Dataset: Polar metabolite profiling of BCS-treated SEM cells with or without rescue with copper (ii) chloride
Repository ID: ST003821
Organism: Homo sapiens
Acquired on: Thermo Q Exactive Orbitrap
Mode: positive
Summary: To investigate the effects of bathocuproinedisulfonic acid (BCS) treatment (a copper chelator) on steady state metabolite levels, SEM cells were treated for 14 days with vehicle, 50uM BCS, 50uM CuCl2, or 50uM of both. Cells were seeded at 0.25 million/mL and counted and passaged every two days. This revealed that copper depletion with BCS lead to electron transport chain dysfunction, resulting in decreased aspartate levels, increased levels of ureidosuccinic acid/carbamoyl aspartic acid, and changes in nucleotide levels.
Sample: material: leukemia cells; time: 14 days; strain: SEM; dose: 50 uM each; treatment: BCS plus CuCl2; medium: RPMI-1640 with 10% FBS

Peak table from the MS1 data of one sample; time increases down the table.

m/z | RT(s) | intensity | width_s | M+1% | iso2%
172.170 | 431 | 6.9e4 | 22 | - | -
206.194 | 431 | 6.7e4 | 12 | - | -
146.980 | 432 | 7.3e5 | 52 | - | -
324.091 | 432 | 2.8e5 | 15 | - | -
289.055 | 432 | 2.0e5 | 12 | - | -
188.128 | 432 | 1.2e5 | 143 | - | -
288.203 | 432 | 1.0e5 | 12 | - | -
103.955 | 432 | 1.0e5 | 7 | - | -
311.179 | 432 | 8.9e4 | 58 | - | -
365.205 | 432 | 8.0e4 | 12 | - | -
81.045 | 432 | 8.0e4 | 27 | - | -
216.196 | 432 | 8.0e4 | 12 | - | -
350.156 | 432 | 7.0e4 | 47 | - | -
187.180 | 434 | 3.1e5 | 83 | - | -
122.079 | 434 | 3.0e5 | 15 | - | -
116.062 | 434 | 2.6e5 | 15 | - | -
778.510 | 434 | 2.1e5 | 21 | - | -
120.056 | 434 | 1.5e5 | 115 | - | -
244.094 | 434 | 1.4e5 | 7 | - | -
183.102 | 434 | 1.2e5 | 76 | - | -
422.128 | 434 | 1.2e5 | 15 | - | -
234.149 | 434 | 1.2e5 | 65 | - | -
271.044 | 434 | 9.3e4 | 9 | - | -
353.206 | 434 | 7.7e4 | 21 | - | -
179.107 | 434 | 6.7e4 | 13 | - | -
279.180 | 434 | 6.7e4 | 19 | - | -
156.102 | 435 | 4.5e5 | 16 | - | -
203.175 | 435 | 2.7e5 | 140 | - | -
329.047 | 435 | 2.4e5 | 16 | - | -
251.047 | 435 | 2.4e5 | 768 | - | -
149.117 | 435 | 1.3e5 | 143 | - | -
95.060 | 435 | 1.3e5 | 78 | - | -
537.079 | 435 | 1.2e5 | 16 | - | -
396.197 | 435 | 1.1e5 | 19 | - | -
235.154 | 435 | 9.9e4 | 42 | - | -
125.096 | 435 | 8.4e4 | 56 | - | -
445.176 | 435 | 8.0e4 | 53 | - | -
114.055 | 435 | 7.7e4 | 6 | - | -
195.138 | 435 | 6.2e4 | 9 | - | -
327.157 | 437 | 5.2e5 | 18 | - | -
157.097 | 437 | 3.6e5 | 13 | - | -
146.118 | 437 | 2.0e5 | 15 | - | -
506.347 | 437 | 2.0e5 | 18 | - | -
152.128 | 437 | 1.4e5 | 21 | - | -
333.171 | 437 | 1.3e5 | 16 | - | -
310.175 | 437 | 1.2e5 | 15 | - | -
370.166 | 437 | 1.1e5 | 50 | - | -
87.104 | 437 | 1.1e5 | 37 | - | -
74.072 | 437 | 9.2e4 | 10 | - | -
425.173 | 437 | 9.0e4 | 13 | - | -
195.088 | 437 | 8.7e4 | 27 | - | -
256.175 | 437 | 8.4e4 | 13 | - | -
381.170 | 437 | 7.5e4 | 18 | - | -
261.242 | 437 | 7.1e4 | 30 | - | -
253.180 | 437 | 6.7e4 | 40 | - | -
231.134 | 438 | 4.4e5 | 10 | - | -
121.088 | 438 | 2.9e5 | 16 | - | -
116.680 | 438 | 1.7e5 | 18 | - | -
328.109 | 438 | 1.7e5 | 59 | - | -
212.091 | 438 | 1.6e5 | 16 | - | -
359.253 | 438 | 1.6e5 | 16 | - | -
779.513 | 438 | 1.3e5 | 21 | - | -
192.138 | 438 | 1.3e5 | 65 | - | -
237.148 | 438 | 1.3e5 | 12 | - | -
123.092 | 438 | 1.1e5 | 49 | - | -
362.156 | 438 | 7.9e4 | 31 | - | -
154.134 | 438 | 7.1e4 | 19 | - | -
116.077 | 440 | 4.1e5 | 15 | - | -
150.128 | 440 | 3.2e5 | 156 | - | -
263.076 | 440 | 2.5e5 | 18 | - | -
501.390 | 440 | 1.9e5 | 18 | - | -
116.081 | 440 | 1.9e5 | 18 | - | -
115.465 | 440 | 1.8e5 | 15 | - | -
251.000 | 440 | 1.4e5 | 111 | - | -
328.011 | 440 | 1.0e5 | 21 | - | -
413.021 | 440 | 1.0e5 | 59 | - | -
279.093 | 440 | 9.3e4 | 25 | - | -
219.019 | 440 | 9.2e4 | 10 | - | -
287.221 | 440 | 8.9e4 | 30 | - | -
295.210 | 440 | 8.5e4 | 46 | - | -
145.986 | 440 | 8.4e4 | 24 | - | -
421.321 | 440 | 7.8e4 | 30 | - | -
282.116 | 440 | 7.7e4 | 19 | - | -
208.170 | 440 | 7.5e4 | 43 | - | -
102.091 | 440 | 7.4e4 | 58 | - | -
312.114 | 441 | 2.3e5 | 84 | - | -
115.095 | 441 | 1.1e5 | 159 | - | -
354.201 | 441 | 1.1e5 | 18 | - | -
210.100 | 441 | 1.1e5 | 47 | - | -
305.058 | 441 | 8.3e4 | 24 | - | -
142.097 | 441 | 7.9e4 | 22 | - | -
179.128 | 441 | 7.7e4 | 19 | - | -
293.196 | 441 | 6.8e4 | 19 | - | -
610.178 | 441 | 6.8e4 | 19 | - | -
537.166 | 441 | 6.2e4 | 16 | - | -
158.092 | 443 | 2.4e5 | 13 | - | -
163.133 | 443 | 2.3e5 | 238 | - | -
203.062 | 443 | 1.4e5 | 58 | - | -
150.998 | 443 | 1.1e5 | 13 | - | -
125.107 | 443 | 1.1e5 | 19 | - | -
228.232 | 443 | 9.6e4 | 62 | - | -
115.075 | 443 | 8.8e4 | 64 | - | -
294.054 | 444 | 2.6e5 | 330 | - | -
477.368 | 444 | 1.0e5 | 43 | - | -
151.112 | 444 | 1.0e5 | 169 | - | -
141.091 | 444 | 9.2e4 | 62 | - | -
143.107 | 444 | 8.7e4 | 38 | - | -
235.169 | 444 | 8.7e4 | 33 | - | -
94.065 | 444 | 8.2e4 | 49 | - | -
153.127 | 444 | 6.4e4 | 19 | - | -
389.118 | 446 | 2.3e5 | 9 | - | -
230.066 | 446 | 2.1e5 | 24 | - | -
123.117 | 446 | 7.7e4 | 48 | - | -
175.123 | 446 | 7.0e4 | 43 | - | -
327.077 | 446 | 6.8e4 | 30 | - | -
200.055 | 447 | 3.6e5 | 18 | - | -
236.149 | 447 | 9.2e4 | 24 | - | -
207.018 | 447 | 8.2e4 | 37 | - | -
156.138 | 447 | 7.2e4 | 55 | - | -
186.124 | 449 | 1.4e5 | 62 | - | -
428.383 | 449 | 1.0e5 | 52 | - | -
303.081 | 449 | 9.9e4 | 22 | - | -
113.035 | 450 | 1.5e5 | 24 | - | -
198.185 | 450 | 9.5e4 | 67 | - | -
196.097 | 450 | 9.3e4 | 18 | - | -
354.983 | 450 | 7.7e4 | 15 | - | -
189.123 | 452 | 4.8e5 | 13 | - | -
150.076 | 452 | 2.2e5 | 16 | - | -
456.161 | 452 | 1.9e5 | 9 | - | -
347.096 | 452 | 1.2e5 | 19 | - | -
352.320 | 452 | 8.8e4 | 42 | - | -
378.131 | 453 | 2.2e5 | 16 | - | -
236.072 | 453 | 9.2e4 | 10 | - | -
465.155 | 453 | 8.7e4 | 9 | - | -
103.955 | 453 | 8.1e4 | 25 | - | -
314.146 | 453 | 6.6e4 | 18 | - | -
194.113 | 455 | 3.0e5 | 13 | - | -
229.154 | 455 | 2.0e5 | 16 | - | -
91.054 | 455 | 1.5e5 | 40 | - | -
155.071 | 455 | 1.3e5 | 16 | - | -
121.065 | 455 | 1.3e5 | 13 | - | -
137.060 | 455 | 1.3e5 | 15 | - | -
126.073 | 455 | 1.1e5 | 15 | - | -
316.176 | 455 | 1.1e5 | 59 | - | -
198.149 | 455 | 9.7e4 | 58 | - | -
133.061 | 455 | 9.6e4 | 21 | - | -
233.175 | 455 | 9.0e4 | 67 | - | -
233.135 | 455 | 7.4e4 | 7 | - | -
144.096 | 456 | 5.4e5 | 15 | - | -
256.093 | 456 | 5.4e5 | 16 | - | -
153.066 | 456 | 3.6e5 | 15 | - | -
141.066 | 456 | 3.1e5 | 19 | - | -
129.092 | 456 | 2.8e5 | 13 | - | -
118.065 | 456 | 2.2e5 | 16 | - | -
146.081 | 456 | 2.1e5 | 28 | - | -
184.060 | 456 | 2.0e5 | 25 | - | -
440.942 | 456 | 1.6e5 | 53 | - | -
304.247 | 456 | 1.5e5 | 143 | - | -
73.065 | 456 | 1.1e5 | 55 | - | -
280.162 | 456 | 1.0e5 | 59 | - | -
107.070 | 456 | 8.6e4 | 56 | - | -
270.086 | 456 | 8.1e4 | 9 | - | -
137.096 | 456 | 7.9e4 | 52 | - | -
430.239 | 456 | 6.7e4 | 9 | - | -
168.065 | 456 | 6.5e4 | 28 | - | -
293.195 | 456 | 6.5e4 | 15 | - | -
178.159 | 458 | 2.4e5 | 156 | - | -
164.143 | 458 | 2.2e5 | 157 | - | -
172.153 | 458 | 1.9e5 | 690 | - | -
285.107 | 458 | 1.6e5 | 22 | - | -
129.064 | 458 | 1.4e5 | 15 | - | -
445.382 | 458 | 1.2e5 | 68 | - | -
441.269 | 458 | 1.2e5 | 71 | - | -
114.072 | 458 | 8.8e4 | 12 | - | -
506.171 | 458 | 7.8e4 | 10 | - | -
381.170 | 458 | 7.4e4 | 27 | - | -
161.096 | 458 | 7.1e4 | 13 | - | -
123.040 | 459 | 1.7e5 | 53 | - | -
519.259 | 459 | 7.4e4 | 15 | - | -
170.081 | 459 | 7.0e4 | 28 | - | -
182.092 | 459 | 6.5e4 | 7 | - | -
126.103 | 459 | 6.2e4 | 10 | - | -
129.139 | 460 | 8.5e4 | 34 | - | -
169.134 | 460 | 7.5e4 | 16 | - | -
412.388 | 460 | 7.1e4 | 7 | - | -
145.986 | 460 | 6.9e4 | 13 | - | -
282.115 | 460 | 6.6e4 | 30 | - | -
122.081 | 462 | 6.3e5 | 13 | - | -
786.158 | 462 | 3.2e5 | 12 | 39 | -
123.100 | 462 | 2.0e5 | 217 | - | -
200.165 | 462 | 9.3e4 | 64 | - | -
175.148 | 462 | 7.0e4 | 16 | - | -
271.095 | 462 | 6.9e4 | 36 | - | -
503.230 | 462 | 6.5e4 | 15 | - | -
161.092 | 465 | 1.1e5 | 25 | - | -
151.050 | 465 | 9.9e4 | 22 | - | -
155.082 | 465 | 7.9e4 | 28 | - | -
631.048 | 465 | 6.9e4 | 30 | - | -
356.167 | 465 | 6.6e4 | 30 | - | -
169.061 | 466 | 7.2e5 | 22 | - | -
236.014 | 466 | 3.9e5 | 28 | - | -
226.071 | 466 | 9.8e4 | 21 | - | -
314.146 | 466 | 7.2e4 | 10 | - | -
327.077 | 466 | 7.1e4 | 15 | - | -
250.051 | 468 | 2.9e5 | 52 | - | -
261.108 | 468 | 2.7e5 | 27 | - | -
89.034 | 468 | 2.6e5 | 13 | - | -
359.012 | 468 | 1.9e5 | 36 | - | -
265.032 | 468 | 9.6e4 | 7 | - | -
251.988 | 468 | 8.0e4 | 19 | - | -
345.164 | 468 | 6.9e4 | 7 | - | -
462.146 | 468 | 6.7e4 | 9 | - | -
391.959 | 468 | 6.5e4 | 15 | - | -
222.134 | 469 | 1.8e5 | 10 | - | -
164.067 | 469 | 1.2e5 | 49 | - | -
231.061 | 469 | 6.3e4 | 6 | - | -
201.087 | 471 | 5.8e5 | 12 | - | -
533.983 | 471 | 3.3e5 | 12 | 27 | 40
134.081 | 471 | 1.8e5 | 21 | - | -
237.196 | 471 | 1.2e5 | 64 | - | -
338.044 | 471 | 1.1e5 | 7 | - | -
230.113 | 471 | 9.6e4 | 16 | - | -
555.962 | 471 | 8.3e4 | 6 | - | -
277.089 | 472 | 6.9e5 | 13 | - | -
274.103 | 472 | 4.2e5 | 12 | - | -
130.159 | 472 | 3.3e5 | 76 | - | -
144.102 | 472 | 3.2e5 | 13 | - | -
176.128 | 472 | 1.1e5 | 19 | - | -
342.102 | 472 | 1.1e5 | 33 | - | -
272.134 | 472 | 1.0e5 | 13 | - | -
116.143 | 472 | 8.3e4 | 28 | - | -
293.063 | 472 | 7.4e4 | 9 | - | -
226.159 | 472 | 6.8e4 | 50 | - | -
157.086 | 472 | 6.4e4 | 21 | - | -
213.087 | 474 | 3.3e5 | 12 | - | -
417.208 | 474 | 9.0e4 | 6 | - | -
87.044 | 474 | 6.5e4 | 10 | - | -
173.092 | 475 | 7.5e5 | 13 | - | -
368.971 | 475 | 7.5e4 | 9 | - | -
166.053 | 477 | 4.0e5 | 6 | - | -
116.107 | 477 | 7.2e4 | 28 | - | -
361.075 | 477 | 6.8e4 | 7 | - | -
212.165 | 478 | 1.1e5 | 67 | - | -
143.107 | 478 | 6.4e4 | 10 | - | -
249.108 | 480 | 3.9e5 | 10 | - | -
297.057 | 480 | 2.8e5 | 12 | - | -
209.003 | 480 | 2.3e5 | 15 | - | -
156.102 | 480 | 1.8e5 | 25 | - | -
391.086 | 480 | 1.7e5 | 16 | - | -
313.032 | 480 | 1.0e5 | 6 | - | -
161.056 | 480 | 9.7e4 | 6 | - | -
413.068 | 480 | 9.6e4 | 9 | - | -
139.075 | 480 | 7.4e4 | 61 | - | -
257.066 | 481 | 4.2e5 | 13 | - | -
245.077 | 481 | 2.8e5 | 30 | - | -
244.129 | 481 | 2.2e5 | 15 | - | -
367.092 | 481 | 1.1e5 | 50 | - | -
597.970 | 481 | 1.1e5 | 12 | - | -
355.064 | 481 | 8.0e4 | 18 | - | -
274.187 | 481 | 7.1e4 | 6 | - | -
191.103 | 481 | 6.6e4 | 12 | - | -
233.113 | 483 | 4.1e5 | 27 | - | -
380.147 | 483 | 2.1e5 | 12 | - | -
130.123 | 483 | 2.0e5 | 62 | - | -
158.165 | 483 | 9.2e4 | 48 | - | -
235.080 | 483 | 9.2e4 | 37 | - | -
373.074 | 483 | 8.3e4 | 25 | - | -
192.040 | 484 | 1.6e5 | 12 | - | -
112.076 | 484 | 1.3e5 | 71 | - | -
334.112 | 484 | 1.1e5 | 22 | - | -
216.087 | 484 | 9.4e4 | 22 | - | -
159.040 | 484 | 9.2e4 | 9 | - | -
466.117 | 484 | 8.1e4 | 7 | - | -
228.086 | 484 | 7.8e4 | 7 | - | -
205.082 | 486 | 4.6e5 | 19 | - | -
361.054 | 486 | 3.3e5 | 9 | - | -
211.019 | 486 | 2.9e5 | 10 | - | -
174.063 | 486 | 2.6e5 | 10 | - | -
225.048 | 486 | 2.3e5 | 13 | - | -
364.123 | 486 | 7.3e4 | 10 | - | -
363.069 | 487 | 6.9e5 | 10 | - | -
154.044 | 487 | 6.7e5 | 12 | - | -
304.051 | 487 | 3.0e5 | 40 | - | -
121.040 | 487 | 3.0e5 | 9 | - | -
130.086 | 487 | 2.8e5 | 24 | - | -
356.098 | 487 | 2.7e5 | 7 | - | -
379.043 | 487 | 2.6e5 | 6 | - | -
213.016 | 487 | 1.7e5 | 9 | - | -
74.023 | 487 | 1.5e5 | 10 | - | -
403.136 | 487 | 1.5e5 | 12 | - | -
129.102 | 489 | 7.8e5 | 102 | - | -
358.114 | 489 | 4.9e5 | 7 | - | -
148.097 | 489 | 4.7e5 | 15 | - | -
139.050 | 489 | 4.7e5 | 13 | - | -
349.032 | 489 | 4.6e5 | 10 | - | -
144.138 | 489 | 4.4e5 | 151 | - | -
194.118 | 489 | 4.4e5 | 105 | - | -
532.132 | 489 | 4.0e5 | 7 | - | -
163.071 | 489 | 3.4e5 | 13 | - | -
230.066 | 489 | 2.8e5 | 22 | - | -
113.107 | 489 | 2.7e5 | 50 | - | -
174.076 | 489 | 2.7e5 | 29 | - | -
501.124 | 489 | 2.3e5 | 9 | - | -
257.077 | 489 | 2.1e5 | 36 | - | -
123.055 | 489 | 1.8e5 | 13 | - | -
362.073 | 489 | 1.8e5 | 7 | - | -
105.074 | 489 | 1.7e5 | 12 | - | -
303.081 | 489 | 1.4e5 | 6 | - | -
500.105 | 489 | 1.2e5 | 6 | - | -
256.093 | 489 | 1.1e5 | 7 | - | -
206.194 | 489 | 1.1e5 | 49 | - | -
472.109 | 490 | 8.3e5 | 9 | - | -
332.063 | 490 | 3.8e5 | 9 | - | -
159.186 | 490 | 3.4e5 | 86 | - | -
382.069 | 490 | 2.3e5 | 10 | - | -
471.113 | 490 | 2.2e5 | 6 | - | -
140.071 | 490 | 2.1e5 | 10 | - | -
306.014 | 490 | 2.0e5 | 10 | - | -
446.149 | 490 | 1.4e5 | 7 | - | -
142.123 | 490 | 9.7e4 | 133 | - | -
288.084 | 490 | 9.6e4 | 6 | - | -
183.040 | 492 | 4.8e5 | 9 | - | -
186.076 | 492 | 4.5e5 | 10 | - | -
302.052 | 492 | 3.2e5 | 9 | - | -
229.082 | 492 | 2.4e5 | 30 | - | -
366.114 | 492 | 1.8e5 | 6 | - | -
379.100 | 492 | 1.3e5 | 7 | - | -
182.027 | 493 | 5.0e5 | 53 | - | -
245.113 | 493 | 4.0e5 | 9 | - | -
285.013 | 493 | 3.4e5 | 9 | - | -
84.044 | 493 | 3.3e5 | 19 | - | -
325.030 | 493 | 1.9e5 | 6 | - | -
603.069 | 493 | 1.8e5 | 6 | - | -
158.081 | 493 | 1.7e5 | 27 | - | -
272.134 | 493 | 1.5e5 | 7 | - | -
193.047 | 493 | 1.1e5 | 15 | - | -
170.129 | 495 | 7.7e5 | 21 | - | -
130.050 | 495 | 7.2e5 | 19 | - | -
173.021 | 495 | 6.9e5 | 10 | - | -
178.071 | 495 | 6.3e5 | 21 | - | -
261.059 | 495 | 6.3e5 | 28 | - | -
297.097 | 495 | 5.9e5 | 10 | - | -
227.103 | 495 | 5.9e5 | 10 | - | -
160.060 | 495 | 4.8e5 | 15 | - | -
344.089 | 495 | 4.4e5 | 7 | - | -
98.984 | 495 | 4.3e5 | 12 | - | -
327.108 | 495 | 4.3e5 | 13 | - | -
315.069 | 495 | 3.9e5 | 15 | - | -
322.008 | 495 | 3.9e5 | 10 | - | -
258.058 | 495 | 3.4e5 | 15 | - | -
349.090 | 495 | 3.3e5 | 7 | - | -
194.085 | 495 | 3.1e5 | 21 | - | -
235.092 | 495 | 3.0e5 | 16 | - | -
331.043 | 495 | 2.8e5 | 15 | - | -
355.063 | 495 | 2.8e5 | 13 | - | -
171.076 | 495 | 2.6e5 | 18 | - | -
206.066 | 495 | 2.6e5 | 35 | - | -
281.066 | 495 | 2.4e5 | 12 | - | -
658.063 | 495 | 2.3e5 | 13 | - | -
221.043 | 495 | 2.3e5 | 9 | - | -
192.060 | 495 | 2.2e5 | 10 | - | -
195.061 | 495 | 2.2e5 | 15 | - | -
242.066 | 495 | 2.2e5 | 19 | - | -
289.041 | 495 | 2.2e5 | 10 | - | -
271.043 | 495 | 2.0e5 | 12 | - | -
112.087 | 495 | 1.9e5 | 13 | - | -
345.080 | 495 | 1.8e5 | 37 | - | -
175.071 | 495 | 1.7e5 | 25 | - | -
329.107 | 495 | 1.7e5 | 9 | - | -
250.988 | 495 | 1.7e5 | 31 | - | -
194.102 | 495 | 1.6e5 | 36 | - | -
556.051 | 495 | 1.6e5 | 10 | - | -
347.096 | 495 | 1.6e5 | 13 | - | -
168.069 | 495 | 1.5e5 | 27 | - | -
145.061 | 495 | 1.4e5 | 25 | - | -
348.092 | 495 | 1.2e5 | 12 | - | -
391.052 | 496 | 7.4e5 | 13 | - | -
263.000 | 496 | 7.1e5 | 10 | - | -
208.082 | 496 | 6.7e5 | 15 | - | -
147.065 | 496 | 5.8e5 | 7 | - | -
185.044 | 496 | 5.7e5 | 13 | - | -
248.076 | 496 | 5.6e5 | 12 | - | -
382.999 | 496 | 5.2e5 | 9 | - | -
259.043 | 496 | 4.9e5 | 12 | - | -
275.087 | 496 | 4.7e5 | 10 | - | -
111.044 | 496 | 4.6e5 | 9 | - | -
166.071 | 496 | 4.5e5 | 27 | - | -
167.034 | 496 | 4.3e5 | 15 | - | -
326.088 | 496 | 3.8e5 | 15 | - | -
276.071 | 496 | 3.4e5 | 13 | - | -
293.010 | 496 | 3.2e5 | 13 | - | -
213.094 | 496 | 2.7e5 | 21 | - | -
217.071 | 496 | 2.5e5 | 13 | - | -
375.089 | 496 | 2.4e5 | 13 | - | -
266.087 | 496 | 2.0e5 | 16 | - | -
351.027 | 496 | 2.0e5 | 12 | - | -
300.994 | 496 | 2.0e5 | 6 | - | -
322.076 | 496 | 1.9e5 | 16 | - | -
176.055 | 496 | 1.9e5 | 19 | - | -
204.059 | 496 | 1.9e5 | 9 | - | -
